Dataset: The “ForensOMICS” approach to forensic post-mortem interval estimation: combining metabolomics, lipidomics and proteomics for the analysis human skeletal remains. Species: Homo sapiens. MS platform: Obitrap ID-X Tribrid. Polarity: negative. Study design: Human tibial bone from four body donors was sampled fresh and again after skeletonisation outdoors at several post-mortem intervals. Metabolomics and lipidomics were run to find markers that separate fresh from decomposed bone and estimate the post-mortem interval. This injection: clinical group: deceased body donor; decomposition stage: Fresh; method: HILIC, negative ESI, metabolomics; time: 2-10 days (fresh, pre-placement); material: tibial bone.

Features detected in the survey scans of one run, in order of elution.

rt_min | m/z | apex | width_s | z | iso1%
3.68 | 817.540 | 4.9e4 | 9 | - | -
3.70 | 915.594 | 9.8e4 | 7 | - | -
3.70 | 862.576 | 9.3e4 | 9 | 1 | 61
3.70 | 773.554 | 9.0e4 | 21 | - | -
3.70 | 979.592 | 6.8e4 | 5 | 1 | 34
3.70 | 854.640 | 6.1e4 | 15 | - | -
3.70 | 782.456 | 3.9e4 | 13 | - | -
3.71 | 863.622 | 7.0e4 | 51 | 1 | 69
3.72 | 745.524 | 3.8e4 | 23 | - | -
3.73 | 577.445 | 1.4e5 | 6 | 1 | 39
3.73 | 684.467 | 1.2e5 | 15 | - | -
3.73 | 879.652 | 1.1e5 | 20 | 1 | 52
3.75 | 665.461 | 8.7e4 | 17 | 1 | 49
3.77 | 539.356 | 3.7e4 | 9 | - | -
3.78 | 682.451 | 6.9e4 | 24 | - | -
3.78 | 779.437 | 5.2e4 | 22 | 1 | 61
3.79 | 991.703 | 5.1e4 | 24 | - | -
3.80 | 693.491 | 1.8e5 | 17 | 1 | 41
3.80 | 999.729 | 1.7e5 | 9 | 1 | 54
3.80 | 847.626 | 1.5e5 | 19 | 1 | 64
3.80 | 819.555 | 7.1e4 | 10 | - | -
3.80 | 807.468 | 5.4e4 | 14 | - | -
3.80 | 1016.721 | 4.5e4 | 15 | - | -
3.82 | 459.325 | 5.3e4 | 6 | 1 | 47
3.83 | 451.341 | 1.3e5 | 6 | 1 | 34
3.83 | 738.557 | 5.3e4 | 20 | - | -
3.83 | 1001.737 | 3.8e4 | 8 | - | -
3.84 | 505.330 | 1.5e5 | 6 | 1 | 42
3.84 | 710.483 | 1.0e5 | 16 | - | -
3.84 | 727.534 | 7.6e4 | 20 | - | -
3.85 | 1015.716 | 5.9e4 | 15 | - | -
3.86 | 1025.745 | 1.7e5 | 10 | 1 | 78
3.87 | 823.624 | 1.3e5 | 9 | 1 | 44
3.87 | 691.476 | 9.9e4 | 17 | - | -
3.87 | 841.600 | 7.7e4 | 13 | - | -
3.87 | 805.453 | 7.2e4 | 15 | - | -
3.87 | 454.388 | 5.5e4 | 4 | - | -
3.87 | 1013.704 | 5.4e4 | 14 | 1 | 82
3.87 | 947.678 | 5.2e4 | 24 | 1 | 59
3.87 | 965.686 | 5.1e4 | 6 | 1 | 46
3.87 | 1011.689 | 4.4e4 | 9 | - | -
3.87 | 802.588 | 4.3e4 | 20 | - | -
3.87 | 1017.722 | 3.9e4 | 12 | - | -
3.87 | 683.311 | 3.9e4 | 19 | - | -
3.87 | 868.619 | 3.8e4 | 22 | - | -
3.87 | 997.712 | 6.1e4 | 15 | 1 | 63
3.88 | 1023.729 | 7.5e4 | 13 | 1 | 74
3.88 | 681.448 | 4.5e4 | 9 | - | -
3.90 | 452.268 | 1.2e5 | 6 | 1 | 30
3.90 | 708.466 | 9.6e4 | 9 | - | -
3.90 | 730.327 | 9.0e4 | 34 | - | -
3.90 | 455.248 | 9.0e4 | 175 | - | -
3.90 | 753.548 | 7.4e4 | 15 | 1 | 44
3.90 | 692.479 | 5.2e4 | 13 | - | -
3.90 | 842.604 | 4.8e4 | 10 | - | -
3.90 | 658.288 | 4.7e4 | 7 | - | -
3.90 | 806.456 | 4.6e4 | 12 | - | -
3.90 | 973.694 | 4.3e4 | 22 | 1 | 64
3.90 | 1040.725 | 4.1e4 | 8 | - | -
3.91 | 566.245 | 1.5e5 | 6 | 1 | 28
3.91 | 442.239 | 9.5e4 | 6 | 1 | 28
3.91 | 659.463 | 4.8e4 | 10 | - | -
3.91 | 839.583 | 3.8e4 | 22 | - | -
3.92 | 835.625 | 2.1e5 | 24 | 1 | 55
3.92 | 709.523 | 9.2e4 | 8 | 1 | 40
3.92 | 759.537 | 4.3e4 | 10 | 1 | 47
3.92 | 783.468 | 4.3e4 | 9 | 1 | 66
3.92 | 561.301 | 4.2e4 | 16 | - | -
3.93 | 573.413 | 8.7e4 | 7 | - | -
3.93 | 801.585 | 6.8e4 | 21 | - | -
3.93 | 817.540 | 4.5e4 | 8 | - | -
3.95 | 849.641 | 8.1e4 | 8 | 1 | 58
3.95 | 867.616 | 7.7e4 | 19 | - | -
3.95 | 571.434 | 6.9e4 | 6 | 1 | 38
3.95 | 383.351 | 4.3e4 | 24 | - | -
3.97 | 816.536 | 8.3e4 | 8 | - | -
3.97 | 809.484 | 5.8e4 | 8 | 1 | 68
3.97 | 858.597 | 3.8e4 | 13 | - | -
4.00 | 861.641 | 1.3e5 | 22 | 1 | 53
4.00 | 797.610 | 6.1e4 | 8 | 1 | 48
4.04 | 423.309 | 1.5e5 | 5 | 1 | 23
4.04 | 737.554 | 1.2e5 | 20 | - | -
4.05 | 735.539 | 9.5e4 | 17 | 1 | 60
4.05 | 768.568 | 7.0e4 | 14 | 1 | 26
4.05 | 1167.694 | 6.8e4 | 6 | 1 | 69
4.06 | 542.513 | 7.1e4 | 6 | 1 | 41
4.06 | 495.301 | 5.3e4 | 6 | 1 | 46
4.06 | 824.466 | 3.7e4 | 12 | - | -
4.08 | 697.522 | 1.1e5 | 19 | 1 | 47
4.09 | 767.564 | 1.4e5 | 16 | - | -
4.09 | 764.573 | 1.2e5 | 25 | - | -
4.09 | 671.506 | 6.8e4 | 40 | - | -
4.10 | 794.506 | 6.1e4 | 6 | 1 | 47
4.12 | 709.486 | 8.0e4 | 13 | - | -
4.12 | 883.609 | 4.3e4 | 33 | - | -
4.13 | 750.557 | 1.5e5 | 17 | - | -
4.13 | 979.703 | 6.5e4 | 18 | - | -
4.13 | 977.688 | 4.1e4 | 32 | - | -
4.15 | 823.463 | 4.9e4 | 12 | - | -
4.16 | 715.533 | 1.3e5 | 13 | 1 | 43
4.16 | 837.566 | 4.1e4 | 6 | - | -
4.17 | 726.477 | 6.6e4 | 15 | - | -
4.17 | 980.707 | 4.8e4 | 18 | - | -
4.18 | 505.330 | 2.0e5 | 16 | 1 | 35
4.20 | 691.500 | 1.1e5 | 7 | 1 | 45
4.20 | 724.542 | 5.9e4 | 13 | - | -
4.21 | 820.565 | 1.0e5 | 11 | 1 | 49
4.21 | 797.610 | 6.4e4 | 8 | 1 | 54
4.21 | 845.571 | 5.7e4 | 36 | - | -
4.21 | 411.218 | 5.6e4 | 5 | 1 | 34
4.22 | 789.585 | 9.7e4 | 27 | 1 | 54
4.22 | 495.366 | 6.3e4 | 5 | 1 | 29
4.22 | 508.389 | 3.9e4 | 10 | - | -
4.23 | 803.193 | 1.7e5 | 6 | - | -
4.23 | 804.194 | 1.5e5 | 5 | 1 | 78
4.24 | 641.460 | 1.1e5 | 19 | 1 | 56
4.24 | 819.555 | 5.1e4 | 24 | - | -
4.25 | 625.466 | 1.4e5 | 17 | 1 | 42
4.28 | 619.307 | 5.9e4 | 6 | 1 | 58
4.29 | 507.385 | 1.1e5 | 11 | - | -
4.30 | 717.516 | 1.0e5 | 7 | 1 | 41
4.31 | 658.451 | 4.4e4 | 17 | - | -
4.32 | 1005.718 | 4.3e4 | 20 | - | -
4.33 | 623.450 | 4.9e4 | 9 | 1 | 50
4.34 | 818.551 | 6.1e4 | 22 | - | -
4.36 | 819.596 | 1.4e5 | 24 | 1 | 58
4.36 | 736.542 | 5.2e4 | 9 | - | -
4.41 | 781.453 | 6.7e4 | 10 | 1 | 52
4.41 | 657.448 | 6.2e4 | 15 | - | -
4.41 | 753.548 | 3.7e4 | 11 | - | -
4.42 | 507.367 | 1.3e5 | 6 | 1 | 36
4.42 | 1003.703 | 4.5e4 | 26 | - | -
4.43 | 684.466 | 1.3e5 | 19 | - | -
4.43 | 668.477 | 1.3e5 | 22 | - | -
4.43 | 459.324 | 1.2e5 | 6 | 1 | 39
4.43 | 761.554 | 1.5e5 | 9 | 1 | 50
4.43 | 776.573 | 1.2e5 | 31 | - | -
4.45 | 412.121 | 8.7e4 | 133 | 1 | 26
4.46 | 846.580 | 6.9e4 | 17 | 1 | 61
4.50 | 772.556 | 3.9e4 | 20 | - | -
4.51 | 710.482 | 1.5e5 | 21 | - | -
4.51 | 670.495 | 1.3e5 | 15 | - | -
4.51 | 683.463 | 8.3e4 | 20 | - | -
4.51 | 659.463 | 5.8e4 | 15 | - | -
4.51 | 687.481 | 4.8e4 | 18 | - | -
4.53 | 649.466 | 5.2e4 | 15 | 1 | 61
4.53 | 871.588 | 3.7e4 | 28 | - | -
4.53 | 685.476 | 1.1e5 | 20 | - | -
4.53 | 686.482 | 1.1e5 | 19 | - | -
4.53 | 844.567 | 4.8e4 | 15 | - | -
4.53 | 745.537 | 4.0e4 | 24 | - | -
4.55 | 802.588 | 1.0e5 | 13 | - | -
4.55 | 787.570 | 9.1e4 | 11 | 1 | 50
4.55 | 729.549 | 8.0e4 | 25 | 1 | 51
4.55 | 711.539 | 3.9e4 | 7 | - | -
4.56 | 1154.719 | 4.0e4 | 7 | - | -
4.57 | 712.497 | 1.6e5 | 19 | - | -
4.58 | 765.584 | 1.7e5 | 12 | 1 | 47
4.58 | 593.403 | 1.5e5 | 6 | 1 | 36
4.58 | 809.482 | 7.3e4 | 18 | - | -
4.58 | 1153.716 | 6.5e4 | 7 | - | -
4.58 | 751.533 | 5.0e4 | 6 | 1 | 41
4.58 | 847.627 | 3.7e4 | 8 | - | -
4.61 | 755.564 | 1.5e5 | 28 | 1 | 54
4.62 | 713.502 | 5.7e4 | 16 | - | -
4.63 | 573.317 | 6.2e4 | 5 | - | -
4.63 | 495.301 | 5.9e4 | 5 | 1 | 28
4.63 | 752.573 | 5.6e4 | 15 | 1 | 30
4.63 | 782.583 | 3.9e4 | 14 | 1 | 34
4.64 | 522.320 | 1.4e5 | 6 | 1 | 33
4.65 | 694.494 | 1.3e5 | 20 | - | -
4.66 | 723.539 | 8.0e4 | 9 | 1 | 57
4.66 | 810.486 | 3.9e4 | 18 | - | -
4.67 | 677.497 | 1.5e5 | 11 | 1 | 48
4.67 | 807.468 | 8.3e4 | 7 | 1 | 68
4.67 | 781.578 | 7.2e4 | 21 | - | -
4.68 | 711.486 | 6.1e4 | 8 | - | -
4.68 | 771.515 | 4.3e4 | 6 | 1 | 51
4.70 | 636.458 | 4.9e4 | 6 | 1 | 55
4.72 | 750.557 | 8.5e4 | 11 | - | -
4.72 | 846.581 | 7.2e4 | 10 | - | -
4.72 | 807.501 | 3.9e4 | 6 | 1 | 47
4.73 | 705.516 | 8.8e4 | 6 | 1 | 45
4.75 | 761.552 | 1.7e5 | 11 | 1 | 51
4.75 | 847.587 | 7.2e4 | 14 | - | -
4.75 | 711.386 | 4.3e4 | 7 | - | -
4.75 | 461.304 | 4.2e4 | 6 | 1 | 30
4.76 | 614.399 | 5.3e4 | 7 | 1 | 51
4.78 | 781.608 | 8.8e4 | 13 | - | -
4.78 | 597.409 | 8.7e4 | 6 | - | -
4.78 | 779.559 | 5.4e4 | 18 | - | -
4.81 | 611.450 | 9.8e4 | 6 | 1 | 46
4.81 | 666.456 | 5.8e4 | 10 | - | -
4.82 | 787.569 | 1.7e5 | 9 | - | -
4.82 | 521.401 | 1.0e5 | 10 | 1 | 38
4.82 | 871.650 | 4.5e4 | 14 | 1 | 57
4.84 | 649.466 | 4.5e4 | 9 | - | -
4.86 | 801.585 | 1.8e5 | 17 | - | -
4.86 | 788.573 | 9.2e4 | 9 | - | -
4.86 | 725.553 | 4.8e4 | 7 | - | -
